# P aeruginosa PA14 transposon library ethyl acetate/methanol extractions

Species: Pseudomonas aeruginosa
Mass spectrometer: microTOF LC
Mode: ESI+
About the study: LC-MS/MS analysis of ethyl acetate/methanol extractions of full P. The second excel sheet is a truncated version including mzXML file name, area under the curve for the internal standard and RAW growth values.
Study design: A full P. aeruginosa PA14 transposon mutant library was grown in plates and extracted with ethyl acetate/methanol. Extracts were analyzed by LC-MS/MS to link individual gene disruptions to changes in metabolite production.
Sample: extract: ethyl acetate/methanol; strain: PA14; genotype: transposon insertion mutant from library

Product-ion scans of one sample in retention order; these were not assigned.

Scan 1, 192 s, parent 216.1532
92.0633;7%,130.0697;9%,158.0561;9%,159.0694;100%,160.0781;33%,161.0755;10%,172.0834;8%,173.0806;23%
174.1030;15%,186.0860;8%

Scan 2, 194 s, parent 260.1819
105.0538;5%,128.0513;4%,130.0717;5%,131.0695;5%,142.8914;4%,146.0648;18%,147.0711;26%,148.0500;7%
156.0588;4%,159.0716;23%,160.0753;19%,162.0582;13%,163.0602;4%,172.0800;15%,174.0718;5%,175.0649;100%
176.0711;11%,184.0793;5%,186.0886;15%,187.0958;11%,188.0719;16%,190.0981;4%,198.0995;4%,199.0967;9%
202.0940;5%,211.0907;4%,214.1278;4%,258.1756;7%

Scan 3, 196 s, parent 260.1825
105.0341;7%,130.0684;8%,133.0545;11%,146.0586;23%,147.0710;23%,148.0731;7%,158.0614;8%,159.0714;43%
160.0805;9%,162.0579;12%,172.0802;44%,174.0706;17%,175.0654;100%,176.0808;15%,177.0758;8%,184.0824;9%
184.8616;8%,186.0974;12%,188.0678;26%,192.0808;8%,198.0955;8%,199.1055;6%,200.0757;8%,202.0938;5%
242.1577;6%,258.1614;14%

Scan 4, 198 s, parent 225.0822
152.0537;15%,153.0512;9%,159.0697;3%,179.0633;100%,180.0662;21%,197.0729;9%,207.0592;31%,208.0627;9%

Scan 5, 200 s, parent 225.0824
152.0536;9%,153.0512;7%,179.0649;100%,180.0659;22%,197.0732;6%,207.0593;25%,208.0616;5%

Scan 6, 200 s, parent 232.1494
120.0444;10%,128.0515;9%,130.0718;8%,131.0770;13%,144.0463;30%,146.0635;29%,147.0745;10%,158.0684;20%
159.0689;100%,160.0739;8%,162.0582;39%,168.0916;8%,172.0796;43%,173.0784;28%,175.0646;44%,183.0722;9%
184.1103;7%,186.0912;27%,188.0913;9%,214.1302;7%

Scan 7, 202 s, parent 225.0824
152.0525;8%,153.0500;5%,171.0599;4%,179.0641;100%,180.0671;12%,207.0605;35%,208.0645;7%

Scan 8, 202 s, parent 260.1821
104.0567;5%,130.0645;5%,132.0957;6%,146.0676;5%,147.0703;26%,148.0811;4%,158.0665;9%,159.0696;82%
160.0913;9%,161.0545;8%,162.0621;8%,168.0750;6%,170.0974;7%,172.0771;21%,173.0918;6%,174.0611;6%
175.0672;100%,176.0754;20%,177.0761;5%,186.0922;31%,188.0736;30%,189.0847;16%,190.0985;5%,202.0851;4%
214.1301;12%,216.1028;5%,242.1583;5%,258.1556;16%

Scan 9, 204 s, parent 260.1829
105.0324;4%,130.0679;6%,133.0647;5%,144.0825;3%,145.0523;4%,146.0602;20%,147.0715;36%,148.0751;5%
158.0644;16%,159.0714;52%,160.0786;5%,162.0570;9%,163.0635;4%,172.0762;6%,174.0655;4%,175.0664;100%
176.0150;4%,176.0723;26%,186.0838;11%,187.0987;10%,188.0724;27%,189.0714;7%,190.0895;4%,200.1078;4%
201.0803;4%,242.1538;10%,244.1418;5%,258.1570;13%

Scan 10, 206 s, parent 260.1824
133.0546;4%,144.0779;3%,146.0619;14%,147.0698;20%,158.0639;6%,159.0741;32%,160.0770;3%,162.0608;8%
172.0814;12%,173.0833;6%,175.0678;100%,176.0734;14%,177.0844;4%,182.0987;4%,183.0720;4%,186.0898;8%
188.0744;31%,189.0806;5%,190.0895;3%,214.1299;3%,228.0997;3%,258.1555;13%

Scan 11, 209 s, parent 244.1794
130.0714;18%,131.0692;10%,147.0894;19%,155.0805;23%,156.0823;13%,159.0683;100%,160.0815;13%,162.0635;15%
168.0827;16%,172.0757;37%,174.0657;20%,175.0625;12%,175.9915;15%,184.0762;25%,185.0776;16%,186.0564;13%
198.0945;9%,199.0692;10%,212.1101;15%,242.1660;17%

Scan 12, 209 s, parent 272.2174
120.1487;14%,130.0786;10%,131.0473;15%,144.0822;11%,146.0630;10%,151.0977;14%,159.0715;100%,160.0717;23%
161.0831;10%,162.0473;8%,169.0842;10%,172.0776;17%,173.0862;11%,184.0782;55%,185.0887;41%,186.0874;31%
187.1041;11%,198.0940;14%,199.1052;13%,213.1233;10%,213.9523;11%,270.1890;95%

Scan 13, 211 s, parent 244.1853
101.9538;15%,105.0469;16%,120.0788;14%,145.0555;12%,154.0818;10%,158.9381;10%,159.0711;100%,160.0731;16%
160.1781;14%,162.0471;17%,169.0840;21%,172.0811;63%,173.0944;16%,175.0667;7%,178.0607;14%,184.0798;40%
185.0824;19%,186.0738;11%,186.1662;20%,212.0934;13%,242.1608;30%

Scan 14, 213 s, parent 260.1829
120.0496;4%,130.0694;6%,146.0591;7%,147.0713;20%,158.0623;10%,159.0703;38%,160.0755;7%,161.0476;5%
162.0561;10%,172.0787;10%,174.0562;3%,175.0665;100%,176.0680;22%,186.0920;22%,188.0723;32%,189.0832;3%
198.0828;3%,200.1065;3%,202.0875;3%,214.1441;5%,258.1504;5%

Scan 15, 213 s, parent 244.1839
92.0568;29%,103.0445;16%,123.0658;20%,130.0641;18%,144.0440;22%,146.0553;15%,158.0681;49%,159.0685;96%
160.0704;25%,162.0566;19%,168.0882;16%,172.0810;100%,173.0889;25%,175.0624;45%,183.0716;31%,184.0759;57%
185.0867;17%,186.0914;37%,189.1061;28%,200.0687;22%,201.0708;24%,216.1302;23%,242.1569;60%

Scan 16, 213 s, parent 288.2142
102.9539;19%,130.0714;17%,147.0662;18%,158.0635;14%,159.0674;58%,160.0734;14%,167.0678;20%,172.0755;67%
173.0809;24%,175.0728;18%,176.0676;11%,184.0807;77%,185.0898;18%,188.0732;13%,189.0798;10%,198.0883;29%
199.0962;10%,200.0709;18%,202.1143;16%,211.2661;27%,212.1008;19%,244.2110;21%,258.0796;19%,268.1605;10%
270.1865;27%,271.1761;14%,273.3182;13%,286.1876;100%

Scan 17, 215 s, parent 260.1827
146.0628;6%,147.0706;17%,158.0629;6%,159.0709;41%,160.0755;10%,162.0570;9%,172.0784;15%,173.0896;4%
174.0605;4%,175.0660;100%,176.0695;13%,177.0685;4%,184.0725;3%,186.0907;23%,187.0680;4%,188.0729;21%
189.0765;5%

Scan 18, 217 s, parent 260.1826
130.0643;3%,144.0475;5%,146.0604;9%,147.0695;33%,148.0749;3%,158.0637;17%,159.0703;39%,160.0751;6%
162.0587;13%,172.0781;13%,174.0583;3%,175.0665;100%,176.0705;24%,183.0703;3%,184.0767;5%,186.0934;17%
187.0957;4%,188.0748;19%,189.0826;14%,198.0909;6%,201.0768;3%,258.1615;5%

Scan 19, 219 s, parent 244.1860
132.0784;3%,146.0688;8%,158.0635;4%,159.0705;100%,160.0754;18%,161.0752;4%,162.0619;5%,171.9750;4%
172.0778;39%,173.0841;14%,173.8083;4%,175.0690;9%,181.0935;5%,184.0767;15%,185.0831;14%,186.0920;14%
188.0734;3%,214.1297;3%,242.1579;10%

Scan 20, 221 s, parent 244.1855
120.0441;4%,146.0605;7%,147.0664;3%,158.0617;12%,159.0715;100%,160.0734;16%,172.0750;50%,173.0839;7%
175.0712;5%,176.0678;6%,184.0791;13%,185.0838;5%,186.0513;6%,198.0953;5%,242.1558;20%

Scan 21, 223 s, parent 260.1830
130.0656;8%,146.0622;11%,147.0699;26%,148.0750;6%,158.0606;14%,159.0710;65%,160.0755;10%,162.0571;23%
172.0781;18%,173.0831;6%,175.0670;100%,176.0708;31%,183.0736;3%,184.0805;7%,186.0932;50%,187.0924;7%
188.0753;35%,189.0779;6%,190.0912;5%,198.0948;6%,200.1089;4%,201.1106;4%,202.0886;4%,212.1137;4%
214.1253;6%,242.1611;4%,258.1751;7%

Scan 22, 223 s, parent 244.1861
120.0931;4%,154.0743;3%,158.0531;3%,159.0727;100%,160.0782;20%,162.0689;3%,172.0821;30%,173.0876;10%
174.0943;4%,175.0656;17%,181.1194;4%,184.0795;26%,185.0833;8%,186.0770;4%,187.0894;5%,188.0735;6%
198.0905;5%,199.0957;3%,201.1164;4%,210.0545;4%,242.1555;27%

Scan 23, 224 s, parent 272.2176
130.0716;6%,142.0392;5%,144.0443;5%,147.0696;6%,156.0906;3%,158.0638;3%,159.0701;100%,160.0730;18%
161.0782;7%,162.0638;6%,168.0836;15%,172.0818;68%,173.0856;5%,174.0859;3%,175.0680;15%,176.0679;5%
184.0780;61%,185.0829;40%,186.0937;18%,188.0735;8%,198.0905;4%,199.0840;5%,200.1142;4%,215.1010;3%
270.1894;91%

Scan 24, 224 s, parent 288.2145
103.0576;5%,130.0680;5%,145.0559;6%,146.0670;5%,148.0732;5%,158.0659;10%,159.0742;40%,160.0828;14%
161.0753;7%,162.0557;15%,172.0802;10%,173.0869;26%,174.0859;5%,175.0690;12%,183.0734;7%,184.0795;11%
186.0889;8%,188.0762;5%,197.0906;5%,198.0967;20%,199.1001;8%,210.0872;5%,212.1105;6%,228.1478;5%
268.1786;5%,270.1898;100%,271.1920;30%,286.1828;57%

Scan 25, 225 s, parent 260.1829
130.0682;5%,145.0560;4%,146.0637;17%,147.0708;18%,148.0733;5%,158.0661;18%,159.0705;68%,160.0750;15%
162.0576;24%,172.0788;22%,173.0845;6%,175.0669;100%,176.0701;19%,184.0819;4%,186.0948;41%,188.0752;29%
189.0840;4%,258.1662;4%

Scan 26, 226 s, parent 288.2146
145.0524;3%,146.0587;4%,158.0624;12%,159.0714;46%,160.0793;14%,161.0431;4%,162.0523;6%,164.0618;3%
168.0914;4%,172.0794;18%,173.0868;9%,175.0644;5%,176.0663;5%,177.0457;3%,183.0666;3%,184.0793;15%
185.0845;8%,186.0674;4%,187.0823;3%,198.0946;16%,199.1028;3%,216.1215;3%,226.1241;4%,240.1405;3%
270.1886;100%,271.1910;32%,286.1904;23%

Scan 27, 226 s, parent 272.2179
120.9189;4%,130.0645;4%,131.0842;3%,145.0560;6%,156.0907;5%,158.0640;6%,159.0712;88%,160.0757;8%
167.0765;4%,168.0871;13%,172.0779;56%,173.0896;11%,174.0591;4%,175.0652;10%,184.0048;4%,184.0795;62%
184.1491;8%,185.0858;44%,186.0896;8%,187.0523;8%,188.0737;4%,190.9695;7%,198.0942;9%,199.1057;10%
200.1054;3%,207.2372;4%,218.0939;5%,270.1878;100%

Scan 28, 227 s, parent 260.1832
116.0533;4%,130.0687;5%,144.0472;9%,146.0644;16%,147.0708;17%,158.0624;12%,159.0712;66%,160.0743;7%
162.0570;23%,172.0794;20%,175.0670;100%,176.0718;19%,183.0719;4%,184.0779;8%,185.0836;6%,186.0924;34%
187.0907;6%,188.0744;30%,189.0776;6%,198.0945;11%,199.1003;5%,200.1056;4%,212.1134;4%,214.1246;4%
258.1561;17%

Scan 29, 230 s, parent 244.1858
130.0715;4%,146.0611;5%,147.0664;5%,158.0628;5%,159.0715;100%,160.0756;18%,168.0853;14%,169.0895;6%
172.0791;61%,173.0845;9%,175.0730;5%,184.0786;73%,185.0849;37%,186.0888;15%,187.0983;3%,197.0779;4%
198.0903;4%,199.0983;5%,242.1579;57%

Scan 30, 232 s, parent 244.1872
158.0635;6%,159.0713;100%,160.0747;24%,172.0785;37%,173.0836;14%,184.0768;5%,186.0638;4%

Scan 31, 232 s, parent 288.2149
130.0642;16%,132.0417;8%,144.0441;10%,146.0603;15%,158.0661;10%,159.0722;48%,160.0764;15%,162.0555;28%
171.0627;8%,172.0781;28%,173.0837;14%,174.0619;22%,175.0637;44%,183.0727;19%,184.0819;47%,185.0781;25%
186.0881;25%,188.0757;25%,197.0867;9%,198.0929;70%,200.0729;8%,210.2298;8%,212.1142;8%,214.1239;10%
214.2322;9%,240.1385;17%,270.1833;16%,286.1807;100%

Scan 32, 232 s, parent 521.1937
244.1676;18%,252.1238;6%,260.1679;100%,261.1701;40%,306.0960;6%,332.2376;7%,341.2326;6%,406.1733;8%

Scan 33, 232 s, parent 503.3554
159.0670;9%,162.0555;4%,183.0976;4%,242.1931;7%,243.1543;5%,244.1741;100%,245.1787;20%,245.2582;3%
246.1675;4%,258.1924;5%,260.1663;44%,261.1713;3%,348.2629;4%,380.1647;3%,391.1554;3%,401.2040;3%
408.1026;4%,409.1592;5%,459.1861;4%,493.9272;4%

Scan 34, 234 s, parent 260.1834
144.0468;4%,146.0637;17%,147.0708;24%,148.0752;4%,158.0649;9%,159.0711;41%,160.0742;7%,162.0595;11%
172.0791;13%,175.0668;100%,176.0719;16%,186.0945;23%,188.0743;23%,189.0790;8%,200.1077;4%

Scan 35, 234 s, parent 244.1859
120.0562;10%,146.0630;6%,154.0740;5%,159.0729;100%,160.0735;23%,161.0588;5%,170.0636;5%,172.0775;31%
173.0833;23%,174.0856;5%,175.0731;12%,177.0416;6%,182.0983;7%,184.0821;22%,185.0173;9%,186.0609;20%
187.0605;5%,199.0782;8%,200.0778;5%,214.1388;5%,216.0647;6%,242.1598;13%

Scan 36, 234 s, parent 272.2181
130.0714;3%,132.0562;3%,141.0228;4%,146.0827;4%,147.0721;8%,155.0567;5%,156.0823;5%,158.0652;10%
159.0714;98%,160.0730;12%,167.0760;4%,168.0861;9%,171.0710;3%,172.0776;57%,173.0819;19%,175.0665;21%
183.0788;3%,184.0783;67%,185.0851;48%,186.0949;14%,187.0937;6%,196.0855;3%,199.0997;5%,226.1587;4%
248.1415;3%,254.9453;5%,259.0431;3%,270.1878;100%

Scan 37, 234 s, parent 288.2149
118.0687;5%,146.0547;10%,148.0729;11%,158.0648;19%,159.0707;45%,160.0755;34%,162.0596;14%,172.0791;19%
175.0664;39%,176.0676;23%,183.0716;10%,184.0771;32%,185.0903;4%,186.0898;19%,187.0855;5%,188.0707;8%
189.0750;4%,198.0931;21%,199.1018;11%,200.0663;5%,201.0753;4%,202.0929;8%,226.1217;12%,240.1366;4%
241.1327;4%,245.0784;6%,270.1895;6%,286.1863;100%

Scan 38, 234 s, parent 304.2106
95.0530;3%,130.0675;5%,135.0618;5%,146.0630;10%,158.0590;12%,159.0681;30%,160.0785;7%,162.0535;4%
163.0713;3%,172.0789;7%,174.0546;4%,175.0652;10%,176.0760;13%,182.1069;4%,184.0826;25%,185.0830;4%
186.0580;8%,188.0644;5%,197.0893;4%,198.0960;16%,199.0991;4%,201.0798;3%,212.1472;3%,240.1492;4%
268.1599;5%,284.1651;4%,286.1838;100%,287.1902;14%

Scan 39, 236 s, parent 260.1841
116.0543;4%,130.0697;6%,144.0483;3%,146.0637;11%,147.0712;17%,158.0642;20%,159.0717;100%,160.0745;16%
162.0586;27%,163.0612;4%,172.0792;32%,173.0848;7%,175.0674;79%,176.0714;12%,186.0939;53%,187.0974;5%
188.0740;19%,189.0800;4%,200.1105;5%,214.1273;4%

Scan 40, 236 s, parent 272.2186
118.0620;5%,130.0716;3%,147.0704;3%,158.0671;4%,159.0714;60%,160.0805;15%,162.0589;4%,168.0866;6%
172.0816;33%,173.0843;10%,175.0653;7%,183.0725;6%,184.0777;38%,185.0887;29%,186.0938;10%,188.0735;6%
198.0940;8%,199.0925;4%,214.1304;4%,270.1867;100%

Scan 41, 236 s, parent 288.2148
132.0491;9%,133.0546;10%,144.0442;9%,146.0622;11%,148.0663;8%,158.0661;20%,159.0711;72%,160.0760;23%
162.0621;19%,172.0742;39%,173.0791;8%,175.0660;49%,176.0739;18%,183.0707;14%,184.0780;24%,185.0791;14%
186.0857;19%,188.0699;30%,197.0869;13%,198.0957;23%,199.0930;18%,200.1034;15%,212.1048;8%,213.1091;8%
214.1340;13%,228.1315;10%,270.1914;19%,286.1852;100%

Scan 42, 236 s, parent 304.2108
130.0716;5%,144.0519;3%,146.0640;4%,147.0665;4%,158.0590;8%,159.0663;19%,160.0817;7%,162.0609;6%
174.0550;9%,175.0674;30%,176.0708;12%,178.0527;4%,184.0801;10%,186.0574;10%,188.0769;4%,189.0697;7%
198.0974;12%,200.0781;3%,202.0902;6%,204.0650;4%,217.0688;7%,242.1438;3%,284.2119;4%,286.1833;100%
287.1831;12%,302.1712;4%

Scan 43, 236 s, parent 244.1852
130.0716;23%,146.0556;39%,159.0737;100%,172.0750;34%,174.0943;28%,175.0628;28%,179.1004;26%,186.0633;26%
188.0958;32%,201.0892;25%,214.1205;30%

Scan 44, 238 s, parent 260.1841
116.0534;3%,130.0687;7%,144.0470;5%,146.0642;11%,147.0720;13%,158.0648;20%,159.0715;100%,160.0753;15%
162.0579;28%,163.0602;4%,172.0792;37%,173.0845;8%,175.0670;66%,176.0711;13%,186.0943;59%,187.0974;5%
188.0738;19%,189.0834;5%,200.1113;8%,214.1290;5%,242.1599;4%

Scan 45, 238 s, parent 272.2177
130.0692;3%,146.0609;7%,156.0829;5%,158.0659;10%,159.0720;86%,160.0771;15%,168.0878;6%,169.0862;5%
172.0804;74%,173.0836;14%,175.0677;11%,176.8812;4%,183.0760;5%,184.0776;76%,185.0834;41%,186.0893;19%
187.1070;3%,188.1037;3%,198.0948;10%,212.0923;4%,217.1068;3%,228.1290;3%,243.1571;3%,254.1632;3%
270.1908;100%

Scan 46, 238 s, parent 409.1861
124.0369;100%,171.0633;67%,207.1457;76%,239.0397;45%,289.0981;64%,405.1731;52%

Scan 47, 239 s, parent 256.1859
91.0569;16%,131.0770;10%,132.0860;15%,146.0673;38%,147.0668;28%,148.0734;9%,159.0723;60%,168.0833;10%
170.0726;15%,172.0802;76%,173.0784;11%,174.0582;13%,175.0664;100%,184.0775;35%,185.0903;17%,186.0625;93%
187.0656;14%,188.0752;71%,189.0805;9%,198.0947;17%,200.0816;21%,202.0803;9%

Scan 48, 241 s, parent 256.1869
116.0551;6%,130.0715;4%,132.0491;5%,146.0616;12%,154.0821;4%,158.0557;5%,159.0719;29%,162.0520;7%
172.0775;22%,173.0907;4%,174.0610;10%,175.0687;52%,176.0762;6%,183.0632;4%,184.0829;15%,185.0782;4%
186.0577;100%,188.0749;11%,198.0992;5%,228.0995;6%

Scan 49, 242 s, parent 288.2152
130.0689;7%,144.0532;9%,146.0646;13%,147.0690;9%,158.0614;9%,159.0733;100%,160.0777;18%,162.0603;13%
172.0760;17%,173.0840;9%,174.0586;24%,175.0651;56%,176.0732;18%,183.0741;13%,184.0769;29%,186.0641;24%
187.0623;8%,188.0735;24%,198.0934;29%,199.0964;6%,200.1018;7%,201.0812;12%,202.0911;9%,203.0917;8%
208.1187;6%,212.1082;8%,270.1845;7%,286.1850;76%

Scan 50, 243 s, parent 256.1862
92.0508;16%,146.0670;18%,147.0692;21%,158.0717;10%,159.0712;38%,162.0555;17%,169.0677;15%,172.0775;9%
173.0936;13%,174.0521;31%,175.0674;100%,176.0759;13%,184.0834;40%,184.8788;12%,185.0885;42%,186.0581;94%
187.0651;15%,188.0692;40%,189.0712;13%,198.0945;28%,199.1054;29%,200.0689;13%,201.0773;15%,202.0846;11%
218.1217;9%,230.1547;9%,237.0622;10%,252.9546;9%

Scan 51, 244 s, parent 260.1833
130.0681;3%,146.0645;17%,147.0712;19%,148.0733;3%,175.0674;100%,176.0707;18%,188.0744;25%,189.0806;6%
